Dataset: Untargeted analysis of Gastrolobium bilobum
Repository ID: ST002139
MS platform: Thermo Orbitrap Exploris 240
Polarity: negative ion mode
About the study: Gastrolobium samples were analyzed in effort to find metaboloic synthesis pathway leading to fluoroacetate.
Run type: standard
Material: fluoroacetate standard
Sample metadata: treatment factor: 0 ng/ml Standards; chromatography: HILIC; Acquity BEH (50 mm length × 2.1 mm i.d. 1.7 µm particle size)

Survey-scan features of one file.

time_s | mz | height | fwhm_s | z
115 | 714.8426 | 3.6e4 | 1 | -
115 | 666.8416 | 3.4e4 | 1 | -
115 | 221.8006 | 3.0e4 | 1 | -
115 | 698.8658 | 6.6e4 | 1 | -
115 | 729.8500 | 6.0e4 | 1 | -
115 | 800.8469 | 5.2e4 | 2 | -
115 | 709.8664 | 4.4e4 | 1 | -
115 | 626.8744 | 3.3e4 | 1 | -
115 | 860.8465 | 1.1e5 | 2 | -
115 | 732.8593 | 7.7e4 | 2 | -
115 | 766.8530 | 6.9e4 | 1 | -
115 | 777.8544 | 3.1e4 | 1 | -
115 | 733.3609 | 2.7e4 | 1 | -
115 | 317.9514 | 1.3e5 | 4 | -
115 | 691.3802 | 8.8e4 | 2 | 2
115 | 50.3251 | 5.9e4 | 3 | -
115 | 664.8726 | 5.3e4 | 2 | -
115 | 503.8815 | 3.7e4 | 1 | -
115 | 57.8793 | 3.3e4 | 2 | -
115 | 614.9052 | 3.0e4 | 1 | -
115 | 758.8659 | 2.2e5 | 2 | -
115 | 826.8534 | 1.5e5 | 2 | -
115 | 725.3743 | 1.2e5 | 2 | -
115 | 759.3685 | 6.7e4 | 1 | -
115 | 861.3478 | 3.7e4 | 1 | -
115 | 690.8786 | 2.7e5 | 2 | 1
115 | 622.8912 | 1.5e5 | 2 | -
115 | 504.9362 | 7.4e4 | 2 | -
115 | 793.3618 | 6.7e4 | 2 | -
115 | 894.8411 | 6.3e4 | 2 | -
115 | 630.8788 | 5.1e4 | 2 | -
115 | 623.3935 | 4.9e4 | 2 | -
115 | 818.8668 | 3.7e4 | 1 | -
115 | 657.3868 | 7.6e4 | 1 | 2
115 | 648.8987 | 4.0e4 | 1 | -
116 | 75.0087 | 1.8e5 | 30 | -
116 | 300.9741 | 7.4e4 | 2 | -
116 | 750.8787 | 4.8e4 | 1 | -
116 | 236.8306 | 3.7e4 | 3 | -
116 | 792.8594 | 2.1e5 | 2 | -
116 | 97.0119 | 8.0e4 | 2 | -
116 | 716.8859 | 6.9e4 | 2 | -
116 | 725.8749 | 5.3e4 | 1 | -
116 | 135.0425 | 3.7e4 | 6 | -
116 | 784.8734 | 4.1e4 | 1 | -
116 | 160.0376 | 3.5e4 | 1 | -
116 | 368.9613 | 7.9e4 | 2 | -
116 | 827.3548 | 4.7e4 | 1 | -
116 | 572.9236 | 5.3e4 | 2 | -
116 | 68.9958 | 5.3e4 | 1 | -
116 | 436.9493 | 7.8e4 | 2 | -
116 | 232.9868 | 5.2e4 | 2 | -
116 | 436.8953 | 2.8e4 | 1 | -
117 | 68.9959 | 6.5e4 | 1 | -
117 | 401.9256 | 5.7e4 | 8 | -
117 | 203.0738 | 3.0e4 | 1 | -
117 | 230.9984 | 2.7e4 | 2 | -
117 | 123.9021 | 2.6e4 | 1 | -
117 | 82.0285 | 3.3e4 | 1 | -
117 | 203.0749 | 2.8e4 | 2 | -
117 | 227.0570 | 5.4e4 | 3 | -
117 | 231.9242 | 2.6e4 | 1 | -
117 | 178.8152 | 5.0e4 | 3 | -
117 | 317.1117 | 2.8e4 | 1 | -
117 | 322.9141 | 2.5e4 | 1 | -
117 | 238.9317 | 8.0e4 | 17 | -
118 | 93.0206 | 1.6e5 | 1 | -
118 | 147.0187 | 3.8e4 | 7 | -
118 | 96.0203 | 3.3e4 | 4 | -
118 | 100.9049 | 4.2e4 | 1 | -
118 | 129.9364 | 4.1e4 | 9 | -
118 | 194.9886 | 3.8e4 | 7 | -
118 | 386.8592 | 3.7e4 | 6 | -
118 | 442.8941 | 6.6e4 | 7 | -
118 | 68.9957 | 6.2e4 | 1 | -
118 | 159.8694 | 4.3e4 | 4 | -
118 | 102.9489 | 3.4e4 | 2 | -
118 | 203.0750 | 2.6e4 | 1 | -
118 | 546.8395 | 2.6e4 | 2 | -
118 | 82.0285 | 2.6e4 | 1 | -
118 | 68.9959 | 7.2e4 | 1 | -
118 | 395.8936 | 5.8e4 | 9 | -
118 | 88.0041 | 2.6e4 | 2 | -
119 | 306.9192 | 1.0e5 | 13 | -
119 | 91.0109 | 7.0e4 | 2 | -
119 | 571.8691 | 3.0e4 | 2 | -
119 | 112.0152 | 2.8e4 | 1 | -
119 | 91.0245 | 6.2e4 | 2 | -
119 | 265.9506 | 6.0e4 | 4 | -
119 | 100.9048 | 4.0e4 | 2 | -
119 | 530.8657 | 1.1e5 | 11 | -
119 | 87.0087 | 9.6e4 | 37 | -
119 | 332.9220 | 8.3e4 | 16 | -
119 | 144.8943 | 2.9e4 | 7 | -
119 | 392.8956 | 5.8e4 | 8 | -
119 | 80.0016 | 4.3e4 | 1 | -
119 | 84.9908 | 3.2e4 | 1 | -
119 | 324.9081 | 3.8e4 | 4 | -
119 | 163.0248 | 2.8e4 | 1 | -
119 | 462.8783 | 2.2e5 | 17 | -
119 | 250.9648 | 2.6e4 | 1 | -
120 | 400.9093 | 9.1e4 | 8 | -
120 | 104.9538 | 2.7e4 | 1 | -
120 | 365.9122 | 2.5e4 | 2 | -
120 | 144.9775 | 4.9e4 | 11 | -
120 | 142.9818 | 3.6e4 | 7 | -
120 | 271.1662 | 2.4e4 | 2 | -
120 | 327.9063 | 3.5e4 | 4 | -
120 | 376.9037 | 2.5e4 | 3 | -
121 | 100.9050 | 5.2e4 | 2 | -
121 | 96.0203 | 3.2e4 | 7 | -
121 | 101.9809 | 2.6e4 | 2 | -
121 | 68.0016 | 1.0e5 | 3 | -
121 | 118.9925 | 1.0e5 | 3 | -
121 | 147.0187 | 3.0e4 | 1 | -
121 | 135.0425 | 2.9e4 | 2 | -
121 | 123.9020 | 2.8e4 | 1 | -
121 | 374.9066 | 8.4e4 | 7 | -
121 | 240.8711 | 2.7e4 | 2 | -
121 | 537.9007 | 2.9e4 | 2 | -
121 | 176.8173 | 2.9e4 | 2 | -
121 | 469.9131 | 4.3e4 | 4 | -
121 | 342.8765 | 2.8e4 | 3 | -
121 | 108.9356 | 3.7e4 | 12 | -
122 | 230.9698 | 4.2e4 | 8 | -
122 | 478.8514 | 3.1e4 | 5 | -
122 | 68.9959 | 7.1e4 | 2 | -
122 | 233.9299 | 4.4e4 | 14 | -
122 | 308.9161 | 3.9e4 | 11 | -
122 | 264.9345 | 6.8e4 | 8 | -
122 | 327.9059 | 3.1e4 | 3 | -
122 | 227.0550 | 5.5e4 | 9 | -
122 | 68.9959 | 5.2e4 | 1 | -
122 | 134.0347 | 4.2e4 | 2 | -
122 | 98.9719 | 3.2e4 | 7 | -
122 | 256.9206 | 2.8e4 | 2 | -
123 | 232.9438 | 2.7e4 | 1 | -
123 | 328.9039 | 3.1e4 | 2 | -
123 | 250.9648 | 2.8e4 | 1 | -
123 | 210.8842 | 2.6e4 | 1 | -
123 | 383.8805 | 4.1e4 | 1 | -
123 | 157.0118 | 2.9e4 | 3 | -
123 | 100.9051 | 4.3e4 | 2 | -
123 | 254.9264 | 3.1e4 | 4 | -
123 | 160.0377 | 3.0e4 | 3 | -
123 | 88.0040 | 3.1e4 | 4 | -
124 | 68.9958 | 6.5e4 | 1 | -
124 | 349.8671 | 5.4e4 | 8 | -
124 | 176.8174 | 2.9e4 | 2 | -
124 | 475.8864 | 7.0e4 | 10 | -
124 | 172.9579 | 6.1e4 | 15 | -
124 | 159.8868 | 2.4e4 | 2 | -
124 | 546.8386 | 3.0e4 | 1 | -
124 | 369.9092 | 2.8e4 | 1 | -
124 | 262.9762 | 2.8e4 | 3 | -
124 | 316.9094 | 2.6e4 | 3 | -
124 | 232.9438 | 2.5e4 | 2 | -
124 | 187.9418 | 1.5e5 | 9 | -
124 | 91.0243 | 5.4e4 | 1 | -
124 | 297.9246 | 4.4e4 | 5 | -
124 | 357.8778 | 4.1e4 | 3 | -
124 | 503.8815 | 1.0e5 | 7 | -
124 | 553.8293 | 5.9e4 | 2 | -
124 | 485.8419 | 5.8e4 | 5 | -
124 | 436.8955 | 4.8e4 | 9 | -
124 | 229.9372 | 8.0e4 | 5 | -
124 | 100.9048 | 4.9e4 | 3 | -
124 | 543.8741 | 4.7e4 | 7 | -
124 | 232.9316 | 1.5e5 | 7 | 1
124 | 377.0857 | 5.9e4 | 1 | -
124 | 417.8545 | 5.7e4 | 3 | -
124 | 227.0594 | 5.3e4 | 6 | -
124 | 129.9364 | 3.1e4 | 2 | -
125 | 455.1018 | 1.5e5 | 1 | -
125 | 404.1046 | 1.0e5 | 1 | -
125 | 68.9959 | 7.0e4 | 2 | -
125 | 341.1088 | 5.2e4 | 1 | -
125 | 210.8841 | 2.7e4 | 2 | -
125 | 376.9038 | 2.7e4 | 2 | -
125 | 379.0829 | 2.4e4 | 1 | -
125 | 435.8940 | 2.1e5 | 11 | -
125 | 523.0891 | 4.0e4 | 1 | -
125 | 203.0752 | 3.3e4 | 3 | -
125 | 368.9077 | 9.4e4 | 4 | -
125 | 383.8807 | 4.4e4 | 4 | -
125 | 336.8588 | 3.4e4 | 6 | -
125 | 451.8679 | 2.8e4 | 4 | -
125 | 203.0740 | 2.5e4 | 5 | -
125 | 365.9121 | 4.0e4 | 5 | -
125 | 317.1116 | 3.0e4 | 1 | -
125 | 121.0394 | 2.9e4 | 3 | -
125 | 478.8517 | 2.8e4 | 2 | -
125 | 327.9059 | 3.9e4 | 1 | -
125 | 407.8988 | 3.1e4 | 5 | -
126 | 322.9142 | 2.9e4 | 1 | -
126 | 96.9696 | 3.1e4 | 2 | -
126 | 159.8694 | 2.9e4 | 3 | -
126 | 68.9959 | 7.0e4 | 2 | -
126 | 248.9523 | 3.2e4 | 1 | -
126 | 98.9720 | 2.8e4 | 1 | -
126 | 271.1662 | 2.8e4 | 5 | -
126 | 289.8900 | 2.6e4 | 1 | -
126 | 157.0118 | 2.7e4 | 4 | -
126 | 68.0142 | 2.6e4 | 1 | -
126 | 176.8174 | 2.4e4 | 1 | -
126 | 404.8459 | 3.0e4 | 2 | -
127 | 112.0153 | 2.9e4 | 2 | -
127 | 408.8234 | 2.7e4 | 3 | -
127 | 452.8498 | 3.1e4 | 10 | -
127 | 160.0377 | 2.5e4 | 3 | -
127 | 145.0395 | 2.5e4 | 2 | -
127 | 68.9959 | 5.8e4 | 1 | -
127 | 172.0227 | 5.6e4 | 1 | -
127 | 102.9568 | 1.0e5 | 15 | -
127 | 189.0130 | 4.7e4 | 1 | -
127 | 174.0020 | 4.6e4 | 5 | -
127 | 96.0203 | 3.9e4 | 4 | -
127 | 232.9442 | 3.6e4 | 2 | -
127 | 135.0425 | 3.0e4 | 2 | -
128 | 102.9488 | 4.0e4 | 9 | -
128 | 240.8708 | 3.6e4 | 3 | -
128 | 231.9241 | 3.5e4 | 4 | -
128 | 104.0353 | 3.2e4 | 1 | -
128 | 307.9977 | 2.7e4 | 1 | -
128 | 478.8516 | 3.6e4 | 4 | -
128 | 536.8840 | 3.5e4 | 6 | -
128 | 88.0041 | 3.1e4 | 1 | -
128 | 184.9844 | 2.8e4 | 2 | -
128 | 132.9918 | 2.4e5 | 18 | -
128 | 316.8747 | 7.4e4 | 15 | -
128 | 161.0456 | 4.7e4 | 30 | -
128 | 218.9637 | 6.0e4 | 11 | -
128 | 402.8852 | 4.3e4 | 3 | -
128 | 322.9139 | 3.9e4 | 10 | -
128 | 160.8421 | 3.5e4 | 2 | -
128 | 199.0338 | 4.1e4 | 1 | -
128 | 182.9803 | 3.9e4 | 2 | -
128 | 203.0737 | 2.9e4 | 2 | -
128 | 121.0394 | 2.9e4 | 2 | -
128 | 267.0211 | 2.8e4 | 1 | -
129 | 182.9991 | 5.1e4 | 4 | -
129 | 311.1690 | 3.0e4 | 1 | -
129 | 453.9257 | 2.6e4 | 2 | -
129 | 378.9183 | 5.4e4 | 15 | -
129 | 100.9049 | 3.8e4 | 2 | -
129 | 160.0377 | 2.8e4 | 1 | -
129 | 234.8721 | 2.6e4 | 1 | -
129 | 387.1147 | 5.4e4 | 1 | -
129 | 436.8961 | 2.5e4 | 2 | -
129 | 343.8935 | 4.7e4 | 4 | -
129 | 101.9809 | 3.4e4 | 18 | -
129 | 386.8590 | 4.1e4 | 5 | -
129 | 82.0285 | 3.7e4 | 1 | -
129 | 452.8497 | 3.7e4 | 6 | -
129 | 479.8682 | 2.5e4 | 1 | -
129 | 191.0561 | 5.2e4 | 9 | -
130 | 520.8368 | 3.1e4 | 2 | -
130 | 144.8944 | 3.1e4 | 5 | -
130 | 159.8868 | 2.5e4 | 3 | -
130 | 333.9382 | 7.6e4 | 15 | -
130 | 116.9285 | 6.7e4 | 12 | -
130 | 163.0249 | 3.1e4 | 3 | -
130 | 384.8620 | 1.0e5 | 18 | -
130 | 68.9959 | 8.9e4 | 3 | -
130 | 256.9206 | 2.7e4 | 4 | -
130 | 100.9335 | 2.7e4 | 3 | -
130 | 112.0152 | 2.6e4 | 2 | -
130 | 357.8778 | 2.5e4 | 1 | -
130 | 342.8769 | 4.9e4 | 9 | -
130 | 404.8461 | 3.5e4 | 2 | -
130 | 88.0040 | 3.4e4 | 7 | -
130 | 240.9288 | 3.0e4 | 6 | -
130 | 318.8724 | 3.2e4 | 8 | -
130 | 410.8645 | 5.5e4 | 9 | -
130 | 100.9050 | 5.1e4 | 3 | -
130 | 225.0616 | 3.0e4 | 2 | -
130 | 157.0118 | 2.9e4 | 2 | -
131 | 182.9992 | 5.2e4 | 4 | -
131 | 324.9081 | 3.5e4 | 7 | -
131 | 387.1146 | 5.8e4 | 1 | -
131 | 404.1048 | 3.1e4 | 1 | -
131 | 180.8131 | 2.7e4 | 2 | -
131 | 455.1015 | 3.2e4 | 1 | -
131 | 68.9959 | 8.0e4 | 1 | -
131 | 436.8786 | 3.7e4 | 17 | -
131 | 227.0612 | 3.8e4 | 1 | -
131 | 238.8701 | 3.5e4 | 2 | -
131 | 121.0394 | 3.2e4 | 1 | -
131 | 184.9844 | 3.1e4 | 1 | -
131 | 553.8298 | 3.0e4 | 2 | -
131 | 310.9310 | 5.5e4 | 15 | -
131 | 383.8805 | 3.5e4 | 3 | -
131 | 385.9390 | 3.2e4 | 2 | -
131 | 190.8425 | 2.5e4 | 1 | -
131 | 194.9887 | 2.5e4 | 2 | -
132 | 100.9048 | 4.1e4 | 1 | -
132 | 233.9298 | 3.2e4 | 1 | -
132 | 91.0161 | 3.9e4 | 1 | -
132 | 90.9931 | 3.2e4 | 2 | -
132 | 275.9060 | 3.7e4 | 4 | -
132 | 159.8868 | 3.7e4 | 1 | -
132 | 80.0016 | 4.3e4 | 6 | -
132 | 84.9907 | 2.4e4 | 2 | -
133 | 469.9133 | 2.5e4 | 1 | -
133 | 68.9959 | 7.5e4 | 2 | -
133 | 404.8464 | 3.4e4 | 2 | -
133 | 234.8721 | 2.9e4 | 3 | -
133 | 176.8174 | 3.2e4 | 3 | -
133 | 134.0347 | 3.0e4 | 2 | -
133 | 237.8712 | 2.5e4 | 1 | -
133 | 532.8664 | 3.1e4 | 1 | -
133 | 485.8423 | 3.0e4 | 2 | -
133 | 231.9242 | 3.3e4 | 4 | -
133 | 190.8884 | 2.4e4 | 2 | -
133 | 114.9899 | 2.9e4 | 5 | -
133 | 100.9049 | 2.7e4 | 1 | -
134 | 163.0249 | 3.0e4 | 2 | -
134 | 598.8538 | 2.5e4 | 1 | -
134 | 446.9059 | 3.2e4 | 4 | -
134 | 210.8840 | 2.6e4 | 2 | -
134 | 199.0065 | 2.6e4 | 1 | -
134 | 327.9060 | 3.3e4 | 4 | -
134 | 237.8713 | 3.0e4 | 2 | -
134 | 212.9792 | 6.0e4 | 8 | -
134 | 203.0753 | 2.9e4 | 5 | -
134 | 203.0738 | 2.7e4 | 5 | -
134 | 182.9778 | 7.0e4 | 21 | -
134 | 119.9470 | 5.1e4 | 12 | -
134 | 388.8414 | 2.6e4 | 1 | -
134 | 68.9958 | 6.1e4 | 1 | -
135 | 82.9719 | 4.2e4 | 4 | -
135 | 184.9844 | 3.2e4 | 2 | -
135 | 332.8693 | 2.9e4 | 1 | -
135 | 164.9571 | 5.4e4 | 4 | -
135 | 232.9444 | 5.2e4 | 5 | -
135 | 271.1665 | 3.3e4 | 4 | -
135 | 163.0248 | 3.1e4 | 4 | -
135 | 236.8306 | 2.9e4 | 2 | -
135 | 68.9959 | 6.5e4 | 1 | -
135 | 112.0152 | 2.6e4 | 1 | -
135 | 227.0601 | 5.1e4 | 3 | -
135 | 187.8610 | 2.8e4 | 1 | -
136 | 401.9257 | 4.6e4 | 2 | -
136 | 327.9061 | 4.0e4 | 1 | -
136 | 79.0176 | 3.8e4 | 4 | -
136 | 254.9264 | 3.7e4 | 7 | -
136 | 317.9514 | 2.5e4 | 1 | -
136 | 197.9632 | 2.6e5 | 21 | -
136 | 100.9050 | 4.2e4 | 4 | -
136 | 184.9843 | 2.8e4 | 1 | -
136 | 68.0016 | 1.2e5 | 3 | -
136 | 464.8787 | 7.1e4 | 9 | -
136 | 135.0425 | 4.4e4 | 3 | -
136 | 121.0394 | 3.2e4 | 4 | -
136 | 227.0736 | 3.0e4 | 1 | -
137 | 104.9539 | 3.4e4 | 3 | -
137 | 318.8733 | 3.0e4 | 6 | -
137 | 275.9061 | 3.0e4 | 8 | -
137 | 182.9993 | 6.1e4 | 2 | -
137 | 532.8662 | 3.2e4 | 5 | -
137 | 398.8866 | 6.1e4 | 6 | -
137 | 96.0203 | 3.5e4 | 5 | -
137 | 68.9958 | 6.8e4 | 1 | -
137 | 248.8871 | 5.2e4 | 6 | -
137 | 238.8700 | 3.7e4 | 1 | -
137 | 82.0285 | 2.8e4 | 4 | -
137 | 478.8518 | 2.6e4 | 2 | -
138 | 332.8694 | 3.2e4 | 2 | -
138 | 118.9926 | 1.2e5 | 32 | -
138 | 324.9081 | 3.3e4 | 1 | -
138 | 242.9435 | 7.5e4 | 14 | -
138 | 68.9959 | 7.1e4 | 1 | -
138 | 404.8466 | 5.1e4 | 6 | -
138 | 256.9207 | 3.6e4 | 4 | -
138 | 327.9061 | 3.5e4 | 2 | -
138 | 264.8819 | 3.7e4 | 2 | -
138 | 226.8012 | 3.5e4 | 3 | -
138 | 271.1663 | 2.8e4 | 2 | -
138 | 386.8414 | 8.2e4 | 5 | -
138 | 540.8212 | 5.0e4 | 11 | -
138 | 84.9908 | 2.5e4 | 1 | -
139 | 196.9217 | 2.8e4 | 1 | -
139 | 300.9200 | 2.8e4 | 2 | -
139 | 142.9818 | 2.8e4 | 3 | -
139 | 340.8359 | 2.7e4 | 3 | -
139 | 392.8954 | 2.4e4 | 1 | -
139 | 100.9049 | 4.5e4 | 3 | -
139 | 182.9992 | 6.3e4 | 4 | -
139 | 227.0580 | 5.8e4 | 9 | -
139 | 340.8561 | 3.9e4 | 2 | -
139 | 344.8778 | 3.5e4 | 3 | -
139 | 238.8700 | 3.2e4 | 1 | -
139 | 386.8594 | 4.4e4 | 2 | -
139 | 408.8234 | 3.5e4 | 8 | -
139 | 472.8339 | 7.8e4 | 6 | -
139 | 190.8425 | 3.7e4 | 8 | -
139 | 311.1687 | 2.7e4 | 2 | -
140 | 68.9959 | 7.7e4 | 1 | -
140 | 247.9600 | 7.3e4 | 11 | -
140 | 191.9321 | 3.6e4 | 3 | -
